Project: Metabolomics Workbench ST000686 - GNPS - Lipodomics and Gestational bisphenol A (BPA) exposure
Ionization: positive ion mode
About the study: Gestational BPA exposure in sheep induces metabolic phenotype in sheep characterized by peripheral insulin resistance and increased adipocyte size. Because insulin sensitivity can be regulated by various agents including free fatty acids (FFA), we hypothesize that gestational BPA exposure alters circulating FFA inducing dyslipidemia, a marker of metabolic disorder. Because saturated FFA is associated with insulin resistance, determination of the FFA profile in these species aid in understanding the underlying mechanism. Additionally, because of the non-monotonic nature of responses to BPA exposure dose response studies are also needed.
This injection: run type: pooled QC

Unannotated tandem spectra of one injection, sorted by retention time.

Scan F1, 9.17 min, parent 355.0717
> 30 %: [266.997 355.071]
5–30 %: [73.047 234.910 285.002 294.919 338.230]
≤ 5 %: [59.049 131.088 175.133 199.066 229.040 234.896 243.061 252.910 295.204]

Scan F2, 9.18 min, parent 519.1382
> 30 %: [281.050 503.110 519.139]
5–30 %: [147.065 149.043 207.032 221.080 225.036 248.996 299.062 299.076 326.969 341.020 415.039 435.332 459.169 475.374]
≤ 5 %: [95.092 197.084]

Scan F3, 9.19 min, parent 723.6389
> 30 %: [680.621 723.642]
5–30 %: [59.062 398.276 495.263 551.330 607.387 625.516 663.457 663.658 665.652 681.625 706.503]
≤ 5 %: [343.226 397.275 399.275 608.573 705.734 706.521 721.224]

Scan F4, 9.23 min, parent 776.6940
> 30 %: [88.114 184.073 716.566 776.691]
5–30 %: [496.488 522.516 640.628 691.588 716.542 734.590 740.564 758.701]
≤ 5 %: [716.602 758.731]

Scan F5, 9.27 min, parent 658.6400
> 30 %: [640.629]
5–30 %: [360.352 658.648]

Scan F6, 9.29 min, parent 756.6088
> 30 %: [696.588 756.610]
5–30 %: [337.242 355.252]
≤ 5 %: [184.072 397.293 416.310 687.568]

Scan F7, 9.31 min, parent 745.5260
> 30 %: [687.569 745.530]
5–30 %: [88.113 184.073]
≤ 5 %: [319.227 727.719]

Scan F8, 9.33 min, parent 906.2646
> 30 %: [906.263]
5–30 %: [341.019 355.071 429.089]
≤ 5 %: [207.031 221.084 266.999 281.051 295.104 299.062 359.028 369.123 400.985 415.037 489.056 503.108 651.148 889.235]

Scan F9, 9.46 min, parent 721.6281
> 30 %: [721.625]
5–30 %: [59.062 397.276 580.540]
≤ 5 %: [184.073 185.074 345.240 451.221 469.205 595.335 619.518 620.490 625.718 643.820 703.712 713.582 719.505]

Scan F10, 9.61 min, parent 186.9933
> 30 %: [104.992 127.955 169.965 186.996]
5–30 %: [77.040 85.943 88.024 91.052 113.940 143.086 145.095 145.965]
≤ 5 %: [88.111]

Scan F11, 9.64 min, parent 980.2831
> 30 %: [980.283]
5–30 %: [281.051 355.070 429.089 503.108]
≤ 5 %: [147.064 207.032 221.083 295.103 299.062 341.018 359.030 369.122 415.038 963.257]

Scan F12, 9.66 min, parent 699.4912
> 30 %: [699.495]
5–30 %: [579.538 601.520]
≤ 5 %: [120.966 375.291 429.308 664.630 681.652 681.691]

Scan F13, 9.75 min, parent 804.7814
> 30 %: [522.526 804.784]
5–30 %: [540.536 561.488 575.507 786.772]
≤ 5 %: [184.073 284.295 302.303 413.268 414.268 504.514 505.426 507.442 509.455 519.439 520.512 533.455 535.471 545.457 547.473 548.541 559.474 566.551 573.489 621.483 744.627 787.680]

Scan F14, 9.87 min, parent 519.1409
> 30 %: [281.051 503.109 519.140]
5–30 %: [147.064 149.043 299.061 326.966 341.017 415.038]
≤ 5 %: [73.046 221.085 223.064 265.020 344.977 398.847 417.319 429.096]

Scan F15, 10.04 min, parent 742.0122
> 30 %: [742.011]
5–30 %: [577.857 659.933]
≤ 5 %: [184.073 579.539 601.525 621.753 681.660 681.826 705.704 723.702 723.744]

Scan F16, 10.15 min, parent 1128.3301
> 30 %: [1128.322]
5–30 %: [355.071 429.089]
≤ 5 %: [221.085 281.050 295.101 299.067 341.015 369.122 415.037 503.108 577.127 651.148 913.721 1111.296]

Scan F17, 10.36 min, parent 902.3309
> 30 %: [597.865 613.894 902.330]
5–30 %: [596.859 602.523 603.524]
≤ 5 %: [184.072 579.526 580.531 598.868 600.515 601.510 604.538 605.543 607.555 612.890 614.896 628.540 629.541 869.763 885.782]

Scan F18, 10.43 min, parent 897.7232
> 30 %: [897.723]
5–30 %: [575.507 577.520 601.521 603.539]
≤ 5 %: [149.130 239.239 245.225 313.273 573.487 579.533 609.877 610.876 611.883 612.882 613.873 614.613 615.524 627.524 839.761 856.858 879.780 894.932 895.042]

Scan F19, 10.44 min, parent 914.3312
> 30 %: [609.869 610.875 611.881 914.331]
5–30 %: [608.862 612.887 613.893]

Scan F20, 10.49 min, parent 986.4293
> 30 %: [923.313 986.421]
5–30 %: [88.113]
≤ 5 %: [613.899 634.872]

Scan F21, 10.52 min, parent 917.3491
> 30 %: [612.888 613.894 917.352]
≤ 5 %: [611.881 614.897]

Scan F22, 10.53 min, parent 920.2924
> 30 %: [920.294]
5–30 %: [614.899 615.900]
≤ 5 %: [88.113 612.884 613.894 616.902 631.852 632.855 636.630 902.890 917.342 917.777]

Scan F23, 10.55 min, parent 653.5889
> 30 %: [653.583]
5–30 %: [285.241 369.352 370.354]
≤ 5 %: [109.100 121.101 131.083 133.099 147.116 161.130 175.144 179.185 215.181 287.270 295.239 313.251 339.283 341.304 369.284 593.372 635.656 636.568 651.452]

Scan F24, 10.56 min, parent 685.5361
> 30 %: [685.540]
5–30 %: [431.082]
≤ 5 %: [357.060 369.353 625.529]

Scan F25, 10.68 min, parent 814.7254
> 30 %: [814.736]
5–30 %: [184.072]
≤ 5 %: [185.076 355.067 369.353 385.218 537.252 671.577 782.792 796.687 812.140]

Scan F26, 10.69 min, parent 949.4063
> 30 %: [644.942 949.406]
5–30 %: [612.885 613.893 645.948]
≤ 5 %: [578.525 611.885 643.938 646.948 916.808]

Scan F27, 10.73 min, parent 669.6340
> 30 %: [370.355 371.359 372.362 669.630]
5–30 %: [369.352]
≤ 5 %: [135.116 289.282]

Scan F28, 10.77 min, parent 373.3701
> 30 %: [268.997 357.067 373.368]
5–30 %: [73.047 95.087 163.139 164.147 252.966 266.999 286.893 287.007 355.069 358.069]
≤ 5 %: [82.076 97.093 134.103 138.134 150.127 176.157 177.156 203.171 246.225 250.965 267.998 270.003 331.957 355.913 356.113]

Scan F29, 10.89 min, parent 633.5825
> 30 %: [633.584]
5–30 %: [264.269 265.272]
≤ 5 %: [123.117 252.268 253.272 282.278 283.281 603.630 615.628 631.544]

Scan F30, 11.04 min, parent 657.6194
> 30 %: [657.616]
5–30 %: [289.272 369.352 370.355]
≤ 5 %: [135.115 147.116 161.132 175.147 233.227 243.211 257.226 287.275 288.274 655.494]

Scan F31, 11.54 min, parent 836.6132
> 30 %: [836.616]
5–30 %: [184.073]
≤ 5 %: [506.364 537.481 551.515 552.347 563.505 565.516 577.538 653.610 754.581 759.571 776.402 776.815 833.971]

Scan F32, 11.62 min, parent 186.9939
> 30 %: [104.992 127.955 169.966]
5–30 %: [145.098 145.968 186.993]
≤ 5 %: [55.053 88.020]
